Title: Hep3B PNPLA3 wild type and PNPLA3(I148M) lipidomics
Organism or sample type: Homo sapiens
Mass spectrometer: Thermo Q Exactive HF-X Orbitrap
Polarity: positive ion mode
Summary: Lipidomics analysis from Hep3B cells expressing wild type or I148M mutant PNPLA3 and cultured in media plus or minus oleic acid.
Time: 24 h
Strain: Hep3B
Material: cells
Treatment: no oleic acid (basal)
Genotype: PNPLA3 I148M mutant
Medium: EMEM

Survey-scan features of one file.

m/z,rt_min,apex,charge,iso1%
1729.5218,20.19,1.2e7,1,133
879.7389,20.19,9.2e6,1,63
1703.5069,20.19,9.0e6,1,143
829.7976,20.20,4.8e8,1,56
1705.5201,20.20,3.4e7,1,102
877.7948,20.20,2.8e7,1,16
603.5340,20.20,2.4e7,1,42
1686.5554,20.20,1.4e7,1,101
1641.5678,20.20,8.2e6,1,133
1660.5369,20.22,3.7e7,1,118
570.5466,20.22,3.2e7,1,47
828.7912,20.22,2.9e7,-,-
848.7694,20.23,1.7e9,1,60
577.5184,20.23,8.3e7,1,40
1679.5062,20.23,6.9e7,1,122
575.5028,20.23,4.9e7,1,39
1634.5225,20.23,2.6e7,1,125
822.7539,20.25,1.7e9,1,58
549.4872,20.25,1.2e8,1,36
1653.4903,20.25,1.2e8,1,122
1627.4745,20.26,1.2e8,1,110
523.4716,20.28,9.6e7,1,36
1601.4589,20.28,8.4e7,1,113
827.7096,20.28,1.5e7,1,67
822.8451,20.28,1.3e7,1,52
822.8267,20.28,9.1e6,-,-
796.7382,20.29,9.8e8,1,53
551.5030,20.29,8.0e7,1,40
1575.4435,20.29,3.6e7,1,99
801.6935,20.29,1.1e7,1,56
950.8161,20.31,4.1e7,1,64
874.7850,20.32,7.0e8,1,63
1731.5353,20.32,1.0e7,1,122
924.8005,20.34,8.9e7,1,69
601.5182,20.34,1.4e7,1,33
880.7433,20.34,9.1e6,1,32
938.8160,20.37,2.5e7,1,70
853.7250,20.37,1.7e7,1,61
904.7975,20.37,7.0e6,1,69
898.7849,20.38,7.4e7,1,67
900.8005,20.41,3.6e8,1,64
810.7538,20.41,7.1e7,1,54
912.8004,20.41,2.7e7,1,64
905.7556,20.41,1.2e7,1,58
879.7405,20.43,1.2e7,-,-
886.7847,20.44,1.7e7,1,70
976.8316,20.44,1.5e7,1,73
893.7562,20.44,7.9e6,1,61
888.8005,20.46,2.3e8,1,64
867.7403,20.47,2.0e7,1,72
1707.5366,20.47,1.8e7,1,104
862.7852,20.49,8.7e8,1,61
577.5184,20.49,2.2e7,1,45
589.5184,20.49,1.8e7,1,33
918.8097,20.49,7.5e6,1,58
950.8163,20.50,6.5e7,1,68
563.5028,20.50,4.5e7,1,38
1681.5217,20.50,2.4e7,1,125
892.7943,20.50,7.4e6,1,61
836.7696,20.52,8.4e8,1,58
841.7250,20.52,2.4e7,1,51
1655.5058,20.52,2.3e7,1,124
537.4872,20.53,2.2e7,1,38
1629.4904,20.53,1.4e7,1,118
552.5063,20.53,8.8e6,-,-
810.7539,20.55,3.2e8,1,56
924.8007,20.55,1.4e8,1,65
815.7091,20.55,1.2e7,1,45
1002.8476,20.56,1.2e7,1,75
978.8475,20.58,1.3e8,1,74
952.8321,20.59,5.1e8,1,70
957.7872,20.59,2.1e7,1,64
931.7719,20.62,1.6e7,1,68
926.8165,20.64,4.4e8,1,68
940.8310,20.64,9.9e6,1,61
1004.8617,20.64,6.9e6,1,87
369.3512,20.65,3.8e7,1,32
714.6176,20.65,3.5e7,1,57
914.8164,20.65,2.6e7,1,61
907.7712,20.65,1.7e7,1,65
1411.2006,20.65,8.7e6,1,96
902.8165,20.67,8.7e8,1,64
1785.5841,20.68,7.5e6,1,147
932.8248,20.68,7.2e6,1,71
603.5342,20.70,7.5e7,1,46
900.8010,20.70,7.1e7,1,62
1761.5837,20.70,5.8e7,1,122
881.7563,20.70,2.4e7,1,65
1741.5234,20.70,6.9e6,1,74
876.8010,20.71,2.4e9,1,61
1735.5691,20.71,1.6e8,1,115
1759.5710,20.71,6.9e6,1,109
1709.5532,20.72,1.8e8,1,133
1715.5059,20.72,7.0e6,-,-
577.5186,20.74,2.1e8,1,38
850.7853,20.75,2.6e9,1,59
1683.5378,20.75,2.5e8,1,114
855.7405,20.75,1.6e7,1,78
858.0879,20.75,7.7e6,-,-
843.5754,20.75,7.5e6,-,-
1689.4909,20.77,8.0e6,1,65
551.5030,20.79,2.2e8,1,41
1657.5220,20.79,2.0e8,1,115
824.7699,20.80,1.8e9,1,57
1631.5066,20.80,1.5e8,1,118
549.4874,20.80,7.1e6,1,41
523.4717,20.82,9.1e6,1,36
1636.4534,20.82,7.2e6,1,116
829.7249,20.83,2.4e7,1,62
579.5344,20.83,1.8e7,1,43
880.7952,20.83,8.2e6,1,60
902.8166,20.84,2.3e8,1,62
952.8322,20.84,1.7e7,1,51
966.8479,20.84,9.1e6,1,72
881.7569,20.86,1.3e7,1,64
940.8316,20.88,1.5e7,1,72
926.8166,20.88,1.2e7,1,76
838.7853,20.90,1.5e8,1,57
928.8320,20.92,1.3e8,1,67
916.8322,20.92,1.2e8,1,69
954.8478,20.92,9.1e7,1,68
369.3513,20.92,2.2e7,1,29
690.6180,20.92,1.1e7,1,51
890.8167,20.95,5.4e8,1,64
895.7722,20.95,1.9e7,1,71
914.8166,20.95,8.7e6,1,65
946.8403,20.95,6.8e6,1,56
1737.5851,20.97,1.2e7,1,118
978.8476,20.97,7.4e6,1,64
869.7561,20.98,2.7e7,1,60
591.5342,20.98,2.2e7,1,40
864.8010,20.99,7.4e8,1,61
1711.5684,20.99,1.7e7,1,123
920.8254,20.99,9.5e6,1,69
885.7305,20.99,7.8e6,1,55
1006.8788,21.01,1.7e7,1,82
1685.5531,21.01,1.2e7,1,120
838.7854,21.02,4.4e8,1,59
565.5185,21.02,2.2e7,1,38
843.7404,21.04,2.1e7,1,64
952.8321,21.04,1.7e7,1,73
894.8100,21.04,8.1e6,1,59
1659.5371,21.04,7.1e6,1,118
980.8634,21.07,1.0e8,1,72
942.8474,21.07,9.8e6,1,68
369.3512,21.08,1.3e7,1,28
742.6490,21.08,8.2e6,1,53
954.8478,21.10,1.3e8,1,69
959.8032,21.10,8.2e6,1,62
935.8030,21.11,1.8e7,1,63
930.8477,21.13,3.9e8,1,72
909.7878,21.14,3.1e7,1,61
631.5653,21.14,2.1e7,1,44
1817.6472,21.14,1.6e7,1,133
960.8566,21.14,1.1e7,1,65
925.7623,21.14,8.4e6,1,53
904.8323,21.16,1.4e9,1,63
1791.6318,21.16,4.8e7,1,119
928.8318,21.17,3.3e7,1,72
603.5346,21.17,1.3e7,1,48
1765.6162,21.19,5.8e7,1,120
605.5498,21.20,5.7e7,1,47
934.8474,21.20,7.3e6,1,74
878.8167,21.22,2.0e9,1,62
1739.6004,21.22,9.4e7,1,125
577.5187,21.22,4.4e7,1,43
883.7717,21.22,2.9e7,1,59
1501.3841,21.22,7.6e6,1,111
1713.5849,21.25,7.7e7,1,127
1719.5434,21.25,7.4e6,-,-
852.8011,21.26,1.7e9,1,59
579.5343,21.26,9.2e7,1,45
1687.5689,21.26,7.5e7,1,117
551.5030,21.27,5.4e7,1,37
908.8250,21.27,1.0e7,1,62
1693.5269,21.27,7.0e6,1,70
857.7560,21.29,3.2e7,1,57
873.7303,21.29,7.9e6,1,53
666.6187,21.30,2.2e7,1,52
1263.1712,21.30,1.5e7,1,92
369.3512,21.32,2.0e8,1,30
1211.1395,21.32,2.4e7,1,98
1807.6934,21.32,1.1e7,1,150
692.6335,21.33,1.7e7,1,50
944.8634,21.35,2.8e7,1,70
982.8790,21.35,1.8e7,-,-
918.8481,21.38,1.5e8,1,66
956.8635,21.38,2.9e7,1,66
718.6485,21.38,1.1e7,1,56
923.8031,21.38,8.1e6,1,78
1006.8790,21.39,8.4e6,1,63
892.8326,21.42,2.4e8,1,63
897.7876,21.42,1.5e7,1,63
871.7720,21.47,9.5e6,1,65
866.8169,21.48,1.7e8,1,57
1291.2029,21.50,1.0e7,1,94
1381.2496,21.51,1.1e7,1,108
1008.8943,21.51,1.1e7,1,70
744.6649,21.53,1.9e8,1,56
369.3513,21.53,1.6e8,1,31
